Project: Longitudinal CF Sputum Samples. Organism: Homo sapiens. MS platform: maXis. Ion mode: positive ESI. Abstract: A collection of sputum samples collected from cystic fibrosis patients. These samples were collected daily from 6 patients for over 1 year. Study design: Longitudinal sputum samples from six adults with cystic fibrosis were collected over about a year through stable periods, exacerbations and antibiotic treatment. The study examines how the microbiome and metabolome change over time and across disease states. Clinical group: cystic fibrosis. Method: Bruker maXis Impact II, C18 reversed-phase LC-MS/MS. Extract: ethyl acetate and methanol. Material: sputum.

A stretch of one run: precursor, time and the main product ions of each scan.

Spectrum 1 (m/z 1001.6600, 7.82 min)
minor (<10%): 104.1045; 146.9788; 185.0771; 339.2879; 483.2309; 486.2688; 541.3265; 541.8304; 544.2789
intermediate (10-40%): 485.2648; 522.3584; 523.3561; 545.3409
dominant (>40%): 184.0718; 544.3383

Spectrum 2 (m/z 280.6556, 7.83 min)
minor (<10%): 71.9471; 105.1082; 130.0246; 185.0765; 240.0304
intermediate (10-40%): 86.0927; 104.1021; 112.9880; 118.9176; 130.9997; 136.9285; 139.0279; 162.9458; 166.0598; 180.9543; 181.0239; 198.9654; 216.9814; 241.1012
dominant (>40%): 124.9971; 184.0727; 240.0995

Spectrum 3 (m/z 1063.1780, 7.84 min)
minor (<10%): 86.0933; 185.0746; 198.0896; 339.2901; 340.3010; 372.1930; 541.3245; 546.3473; 802.0065; 802.0396; 802.5063
intermediate (10-40%): 104.1029; 146.9791; 184.0717; 486.2703; 522.3588; 545.3423
dominant (>40%): 485.2643; 544.3386

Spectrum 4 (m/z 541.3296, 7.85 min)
minor (<10%): 81.0659; 83.0806; 86.0931; 95.0801; 109.0972; 111.0783; 121.0977; 123.0404; 135.1195; 139.1079; 181.0817; 237.1044; 240.0968; 281.1442; 475.2147
intermediate (10-40%): 104.1031; 184.0738; 340.2966; 486.2700
dominant (>40%): 146.9794; 339.2913; 485.2636

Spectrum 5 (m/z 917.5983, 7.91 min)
minor (<10%): 181.0816; 184.0733; 195.0917; 216.0656; 267.2889; 308.2935; 341.2981; 419.2567; 420.2912; 481.3119; 482.3674
intermediate (10-40%): 266.2841; 284.2939; 340.2996; 439.3019; 462.2982; 480.3087; 482.2577; 677.9704; 789.9886
dominant (>40%): 339.2910; 438.2997

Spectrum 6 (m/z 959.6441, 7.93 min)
minor (<10%): 86.0917; 266.2829; 284.2926; 339.2908; 438.2972; 445.2716; 482.3630; 485.2621; 504.3489; 524.3588; 544.3386
intermediate (10-40%): 104.1034; 184.0720; 523.3635
dominant (>40%): 522.3572

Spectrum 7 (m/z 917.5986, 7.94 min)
intermediate (10-40%): 184.0735; 237.1097; 266.2841; 438.2999; 480.2999; 480.3392; 483.3681; 485.2618; 486.2654; 504.3398; 505.3487; 523.3578; 677.9675
dominant (>40%): 104.1032; 339.2880; 482.3637; 522.3548; 544.3374; 789.9972

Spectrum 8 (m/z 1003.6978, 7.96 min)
minor (<10%): 105.1063; 481.3552; 484.3770; 486.2694; 504.3453; 541.3246; 545.3410
intermediate (10-40%): 480.3465; 482.3623; 485.2649; 523.3600; 544.3338
dominant (>40%): 104.1035; 184.0716; 522.3562

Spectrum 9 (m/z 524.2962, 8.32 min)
minor (<10%): 98.9798; 123.0388; 124.9962; 137.0938; 181.0851; 185.0804; 235.1326; 271.1431; 279.1157; 280.1282; 309.1365; 340.2932
intermediate (10-40%): 339.2943; 341.3071
dominant (>40%): 184.0724

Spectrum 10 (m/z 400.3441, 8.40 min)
minor (<10%): 85.0993; 86.0277; 99.0403; 99.0784; 109.0988; 123.0758; 239.2350; 342.2737
intermediate (10-40%): 144.1000; 341.2685
dominant (>40%): 85.0239; 400.3444

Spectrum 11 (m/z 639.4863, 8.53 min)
minor (<10%): 121.0605; 123.0375; 137.0550; 209.0743; 237.1088; 251.0909; 251.1218; 253.0942; 279.1234; 322.2149; 323.1499; 323.2276; 337.1609; 339.1444; 341.2256; 375.2451; 639.4860
intermediate (10-40%): 321.2121; 340.2242; 358.2360
dominant (>40%): 339.2205; 357.2303

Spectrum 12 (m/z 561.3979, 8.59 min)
minor (<10%): 101.0549; 108.0516; 123.0775; 137.0531; 181.0819; 235.1339
intermediate (10-40%): 123.0369
dominant (>40%): 561.4000

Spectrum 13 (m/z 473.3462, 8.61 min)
minor (<10%): 111.0777; 123.0391; 123.1154; 207.1006
dominant (>40%): 473.3459

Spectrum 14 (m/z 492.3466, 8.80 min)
minor (<10%): 70.0600; 84.0779; 97.0561; 98.9786; 99.0406; 121.0963; 193.0821; 197.0800; 322.3419; 418.3057; 474.3393; 492.3420
intermediate (10-40%): 155.0084; 321.3359; 338.3438; 339.3483
dominant (>40%): 320.3315

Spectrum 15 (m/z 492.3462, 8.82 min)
minor (<10%): 69.0667; 83.0805; 84.0768; 95.0807; 98.0919; 98.9814; 109.0964; 139.0089; 142.0247; 165.0935; 193.0805; 251.0941; 322.3364; 339.3448; 418.3090; 419.3084; 474.3336; 492.3464
intermediate (10-40%): 155.0089; 321.3352; 338.3427
dominant (>40%): 320.3337

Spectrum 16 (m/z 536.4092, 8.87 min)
minor (<10%): 105.1059; 121.1006; 123.0350; 123.0787; 137.0522; 176.9951; 181.0229; 185.0725; 193.0825; 210.9691; 233.1166; 251.1280; 337.1671; 341.3025
intermediate (10-40%): 86.0927; 124.9973; 534.3882; 536.4095
dominant (>40%): 104.1030; 184.0729

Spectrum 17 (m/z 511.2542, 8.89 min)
minor (<10%): 85.0972; 95.0827; 104.1027; 123.0374; 137.0562; 173.0211; 209.0822; 223.0988; 237.1120; 267.2684; 341.1598
intermediate (10-40%): 98.9799; 155.0080; 342.3086
dominant (>40%): 341.3061

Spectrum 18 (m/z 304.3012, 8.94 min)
intermediate (10-40%): 80.0446
dominant (>40%): 304.3007

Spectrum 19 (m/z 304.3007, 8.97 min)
minor (<10%): 81.0505
intermediate (10-40%): 80.0458
dominant (>40%): 304.3017

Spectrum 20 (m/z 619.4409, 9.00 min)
minor (<10%): 97.0588; 123.0374; 255.1217; 263.1232; 277.1057; 341.1531; 540.0084; 558.0233
dominant (>40%): 619.4402

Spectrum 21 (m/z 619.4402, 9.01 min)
minor (<10%): 111.0783; 123.0397; 123.0757; 197.0767; 221.1118; 267.1201; 323.1449; 540.0153
dominant (>40%): 619.4402

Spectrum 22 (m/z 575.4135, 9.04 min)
minor (<10%): 115.0735; 137.0550; 197.0783; 285.0712; 321.1440; 325.1591
dominant (>40%): 575.4122

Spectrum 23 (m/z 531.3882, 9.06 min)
minor (<10%): 109.0997; 113.0566; 123.0385; 195.1086; 209.0760; 211.0949; 267.1265
dominant (>40%): 531.3880

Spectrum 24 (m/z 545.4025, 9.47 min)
minor (<10%): 97.0598; 123.0391; 135.0776; 193.0857
dominant (>40%): 545.4021

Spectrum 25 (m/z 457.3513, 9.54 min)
minor (<10%): 95.0811; 111.0749; 121.0596; 123.0396; 137.0943; 181.0834; 193.0813; 197.0739; 251.1262; 253.1440; 267.1186; 269.1340; 403.3165
intermediate (10-40%): 137.0547
dominant (>40%): 457.3510

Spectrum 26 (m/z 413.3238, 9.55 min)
minor (<10%): 121.0616; 123.0760; 123.1144; 137.0959; 139.0728; 181.0817; 265.1070
intermediate (10-40%): 123.0390
dominant (>40%): 413.3244

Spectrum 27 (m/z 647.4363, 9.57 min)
minor (<10%): 97.0608; 99.0407; 121.0960; 123.0393; 137.0550; 165.0470; 184.0731; 197.0763; 249.1128; 254.1079; 255.1216; 279.1605; 293.1353; 295.1098; 329.1584; 341.1554; 345.2014; 362.2125
intermediate (10-40%): 209.0753; 344.2031; 361.2047
dominant (>40%): 343.1954

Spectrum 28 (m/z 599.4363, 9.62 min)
minor (<10%): 121.0586; 137.0535; 181.0843; 195.0951; 197.0790; 207.0983; 209.0779; 221.1131; 223.0921; 237.1132; 253.1404; 255.1247; 281.1354; 311.1441; 321.2013; 339.2102; 341.1418
intermediate (10-40%): 123.0390; 320.1956; 338.2088
dominant (>40%): 319.1952; 337.2052

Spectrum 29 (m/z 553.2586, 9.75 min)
minor (<10%): 125.0543; 181.0845; 195.0592; 197.0704; 239.0894; 253.1035; 255.1198; 279.1096; 293.1733; 295.1143; 323.1515; 550.6218
intermediate (10-40%): 123.0398; 237.1102
dominant (>40%): 553.2588

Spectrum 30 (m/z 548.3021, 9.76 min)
minor (<10%): 97.0619; 99.0382; 105.0676; 120.0837; 137.0541; 151.0708; 157.0808; 171.1162; 181.0825; 207.0987; 255.1142; 264.1314; 277.1779; 545.3788; 546.4100
intermediate (10-40%): 123.0374; 133.0608; 263.1269; 374.3766; 375.3860; 392.3813
dominant (>40%): 119.0825
